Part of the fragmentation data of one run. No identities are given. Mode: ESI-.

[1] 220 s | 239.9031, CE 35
peak_list = [
    (59.136,37),
    (71.013,35),
    (76.151,35),
    (79.688,36),
    (79.921,44),
    (84.026,37),
    (107.328,36),
    (129.382,35),
    (147.538,36),
    (159.267,37),
    (173.543,100)
]

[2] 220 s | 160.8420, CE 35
peak_list = [
    (51.403,36),
    (52.882,32),
    (54.793,32),
    (56.151,38),
    (61.250,35),
    (63.552,31),
    (64.213,31),
    (65.170,30),
    (67.827,32),
    (68.320,33),
    (71.089,30),
    (85.580,29),
    (89.748,32),
    (138.168,37),
    (160.842,100)
]

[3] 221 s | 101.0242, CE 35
peak_list = [
    (50.161,92),
    (55.644,91),
    (65.313,100),
    (68.788,93),
    (78.442,94),
    (81.435,100)
]

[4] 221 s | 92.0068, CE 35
peak_list = [
    (55.940,73),
    (68.228,100),
    (73.226,95)
]

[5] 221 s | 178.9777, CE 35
peak_list = [
    (77.054,19),
    (90.998,100),
    (134.988,85),
    (141.952,20)
]

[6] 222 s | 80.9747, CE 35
peak_list = [
    (52.216,92),
    (52.673,85),
    (54.818,95),
    (55.868,100),
    (58.646,84)
]

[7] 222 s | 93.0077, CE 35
peak_list = [
    (54.882,88),
    (64.252,92),
    (72.205,94),
    (73.624,100)
]

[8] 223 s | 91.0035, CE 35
peak_list = [
    (51.861,82),
    (52.630,74),
    (54.412,89),
    (55.892,100),
    (57.114,83),
    (61.432,84),
    (64.501,78),
    (73.837,85)
]

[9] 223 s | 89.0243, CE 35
peak_list = [
    (55.748,12),
    (67.706,16),
    (89.024,100)
]

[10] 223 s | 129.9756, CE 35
peak_list = [
    (61.988,100)
]

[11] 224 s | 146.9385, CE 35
peak_list = [
    (61.988,100)
]

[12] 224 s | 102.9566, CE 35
peak_list = [
    (55.609,75),
    (63.857,100),
    (68.436,68),
    (73.526,73),
    (88.740,94)
]

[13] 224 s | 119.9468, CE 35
peak_list = [
    (59.895,10),
    (61.988,100),
    (71.607,10),
    (74.122,9)
]

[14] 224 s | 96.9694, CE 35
peak_list = [
    (76.525,7),
    (78.959,100),
    (79.957,97),
    (85.645,7),
    (90.510,7)
]

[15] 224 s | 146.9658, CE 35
peak_list = [
    (61.988,100)
]

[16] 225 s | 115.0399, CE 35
peak_list = [
    (57.221,77),
    (97.931,100),
    (100.852,75),
    (111.360,76)
]

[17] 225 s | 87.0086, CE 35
peak_list = [
    (51.155,100),
    (59.422,88),
    (60.187,94),
    (69.776,88)
]

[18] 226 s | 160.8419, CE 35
peak_list = [
    (104.986,45),
    (115.040,53),
    (128.008,34),
    (160.841,100)
]

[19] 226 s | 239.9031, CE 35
peak_list = [
    (58.111,76),
    (60.634,81),
    (69.849,91),
    (72.246,100),
    (82.872,90),
    (108.876,94)
]

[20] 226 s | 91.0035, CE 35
peak_list = [
    (51.224,89),
    (62.216,92),
    (72.051,85),
    (74.815,100),
    (80.472,95),
    (81.009,88)
]

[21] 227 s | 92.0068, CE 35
peak_list = [
    (55.728,74),
    (58.509,85),
    (60.722,82),
    (65.665,86),
    (65.971,76),
    (69.773,71),
    (82.163,81),
    (82.483,84),
    (87.588,76),
    (89.352,100)
]

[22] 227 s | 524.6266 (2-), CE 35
peak_list = [
    (51.020,6),
    (78.959,36),
    (96.969,7),
    (111.019,12),
    (128.035,22),
    (128.071,12),
    (158.925,38),
    (189.088,55),
    (272.957,15),
    (274.067,6),
    (300.120,18),
    (305.018,9),
    (323.028,13),
    (384.984,21),
    (402.995,56),
    (461.189,7),
    (507.997,6),
    (515.620,14),
    (516.122,6),
    (524.626,100),
    (646.257,20),
    (708.500,6)
]

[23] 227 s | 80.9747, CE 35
peak_list = [
    (53.759,93),
    (54.411,83),
    (59.933,92),
    (60.796,100),
    (70.190,97)
]

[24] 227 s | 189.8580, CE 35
peak_list = [
    (55.944,9),
    (61.988,44),
    (101.951,15),
    (127.870,9),
    (143.865,100),
    (152.065,9),
    (161.875,30)
]

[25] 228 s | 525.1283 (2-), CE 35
peak_list = [
    (54.039,10),
    (64.576,10),
    (78.959,90),
    (96.969,18),
    (111.019,27),
    (128.035,38),
    (128.071,18),
    (152.973,10),
    (158.925,45),
    (171.077,11),
    (189.088,100),
    (272.957,33),
    (300.120,26),
    (305.019,12),
    (323.029,19),
    (384.984,34),
    (402.995,83),
    (461.189,11),
    (515.619,20),
    (525.127,82),
    (646.257,31),
    (733.824,11)
]

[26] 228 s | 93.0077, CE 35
peak_list = [
    (50.794,85),
    (51.578,94),
    (67.013,99),
    (73.744,93),
    (81.465,100),
    (91.430,91)
]

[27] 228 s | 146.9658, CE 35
peak_list = [
    (61.988,100)
]

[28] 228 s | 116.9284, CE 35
peak_list = [
    (59.243,3),
    (66.630,3),
    (72.445,3),
    (73.029,11),
    (99.925,100),
    (116.928,85)
]

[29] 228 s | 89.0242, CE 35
peak_list = [
    (53.406,15),
    (65.705,14),
    (82.715,16),
    (86.279,15),
    (89.024,100)
]

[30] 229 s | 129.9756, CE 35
peak_list = [
    (61.988,100)
]

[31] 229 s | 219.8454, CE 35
peak_list = [
    (56.740,45),
    (76.276,50),
    (81.415,55),
    (86.461,55),
    (95.513,52),
    (103.553,53),
    (129.867,100),
    (178.650,54),
    (205.123,57),
    (219.845,53)
]

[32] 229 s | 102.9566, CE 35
peak_list = [
    (67.943,100)
]

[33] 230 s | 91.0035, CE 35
peak_list = [
    (63.974,88),
    (65.045,86),
    (69.601,86),
    (77.700,87),
    (78.071,80),
    (81.561,100)
]

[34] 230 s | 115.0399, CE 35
peak_list = [
    (51.970,97),
    (89.025,98),
    (90.917,100),
    (107.053,97)
]

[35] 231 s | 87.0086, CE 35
peak_list = [
    (63.660,100),
    (64.191,98),
    (68.816,97),
    (71.642,95),
    (77.744,92)
]

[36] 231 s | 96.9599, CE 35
peak_list = [
    (52.928,4),
    (78.959,61),
    (79.957,57),
    (96.960,100)
]

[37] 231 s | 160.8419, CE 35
peak_list = [
    (58.345,24),
    (60.632,28),
    (87.194,27),
    (156.247,24),
    (160.841,100)
]

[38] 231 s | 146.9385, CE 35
peak_list = [
    (61.988,100),
    (71.050,7)
]

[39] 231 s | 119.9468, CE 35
peak_list = [
    (54.036,11),
    (59.013,10),
    (61.988,100),
    (97.057,10)
]

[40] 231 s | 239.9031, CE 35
peak_list = [
    (56.071,77),
    (61.988,78),
    (96.112,69),
    (123.044,74),
    (135.115,74),
    (145.138,76),
    (149.977,83),
    (149.984,94),
    (149.990,96),
    (150.004,98),
    (150.010,100)
]

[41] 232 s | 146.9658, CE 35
peak_list = [
    (61.988,100),
    (71.050,9)
]

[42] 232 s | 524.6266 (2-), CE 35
peak_list = [
    (78.959,39),
    (96.969,4),
    (111.019,11),
    (128.035,15),
    (128.071,8),
    (158.925,30),
    (171.077,5),
    (176.935,7),
    (189.088,44),
    (272.957,10),
    (300.119,15),
    (305.017,4),
    (323.027,11),
    (384.983,16),
    (402.995,41),
    (404.000,4),
    (515.620,20),
    (516.122,7),
    (524.626,100),
    (646.259,15),
    (647.261,5),
    (978.024,3)
]

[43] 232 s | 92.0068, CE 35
peak_list = [
    (51.843,88),
    (56.098,77),
    (62.323,91),
    (67.700,78),
    (69.576,81),
    (72.976,100),
    (76.909,71),
    (76.972,76)
]

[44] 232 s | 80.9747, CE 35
peak_list = [
    (56.044,88),
    (58.004,100),
    (59.823,88),
    (74.273,100),
    (75.177,92)
]

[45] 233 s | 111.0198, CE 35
peak_list = [
    (63.178,94),
    (66.309,100),
    (76.588,94),
    (80.658,97),
    (81.367,97),
    (84.634,89),
    (94.450,97)
]

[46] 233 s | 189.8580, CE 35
peak_list = [
    (61.988,39),
    (89.944,9),
    (101.951,13),
    (123.998,13),
    (126.850,11),
    (143.865,100),
    (161.875,24)
]

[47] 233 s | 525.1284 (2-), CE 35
peak_list = [
    (78.959,95),
    (96.969,18),
    (111.019,30),
    (128.035,40),
    (128.071,16),
    (158.925,63),
    (171.077,11),
    (189.088,98),
    (190.091,14),
    (272.957,37),
    (300.120,25),
    (305.018,24),
    (323.028,19),
    (384.983,34),
    (402.994,100),
    (403.998,13),
    (461.189,17),
    (515.621,16),
    (516.122,11),
    (525.127,83),
    (646.256,37),
    (647.260,10)
]

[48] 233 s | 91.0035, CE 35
peak_list = [
    (51.361,73),
    (51.705,76),
    (75.856,75),
    (88.201,100)
]

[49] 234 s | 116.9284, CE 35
peak_list = [
    (73.029,9),
    (87.109,2),
    (98.002,3),
    (99.925,100),
    (113.977,3),
    (116.928,66)
]

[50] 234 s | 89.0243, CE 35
peak_list = [
    (55.345,15),
    (55.347,16),
    (75.368,16),
    (89.024,100)
]

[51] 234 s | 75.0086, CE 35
peak_list = [
    (72.992,19),
    (75.008,100)
]

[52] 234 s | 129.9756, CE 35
peak_list = [
    (61.988,100)
]

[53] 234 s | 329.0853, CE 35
peak_list = [
    (61.988,100),
    (102.933,7),
    (133.015,17),
    (134.018,11),
    (146.923,5),
    (150.042,77),
    (151.039,13),
    (151.045,47),
    (232.992,6),
    (244.894,5),
    (282.083,26),
    (283.088,39),
    (294.051,5),
    (308.035,6),
    (317.940,5)
]

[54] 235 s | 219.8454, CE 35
peak_list = [
    (56.010,62),
    (78.086,44),
    (93.958,50),
    (102.137,47),
    (129.867,100),
    (142.100,53),
    (155.947,51)
]

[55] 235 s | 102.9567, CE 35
peak_list = [
    (53.768,95),
    (57.290,100),
    (67.764,100),
    (93.921,93)
]

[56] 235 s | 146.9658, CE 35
peak_list = [
    (61.988,100),
    (71.050,4)
]

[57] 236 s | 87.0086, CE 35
peak_list = [
    (50.913,80),
    (63.034,96),
    (64.804,100),
    (82.643,78)
]

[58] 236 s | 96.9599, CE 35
peak_list = [
    (66.985,5),
    (78.959,70),
    (79.957,41),
    (96.960,100)
]

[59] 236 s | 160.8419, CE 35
peak_list = [
    (60.077,44),
    (65.988,33),
    (97.123,49),
    (128.891,39),
    (131.984,47),
    (160.842,100)
]

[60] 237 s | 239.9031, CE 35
peak_list = [
    (54.558,44),
    (57.762,41),
    (58.397,44),
    (59.468,56),
    (66.865,43),
    (173.555,100)
]

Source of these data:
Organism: Vibrio cholerae
Mass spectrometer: Thermo Fusion Orbitrap
Material: bacterial cells
Method: rp neg
Strain: N16961 background
This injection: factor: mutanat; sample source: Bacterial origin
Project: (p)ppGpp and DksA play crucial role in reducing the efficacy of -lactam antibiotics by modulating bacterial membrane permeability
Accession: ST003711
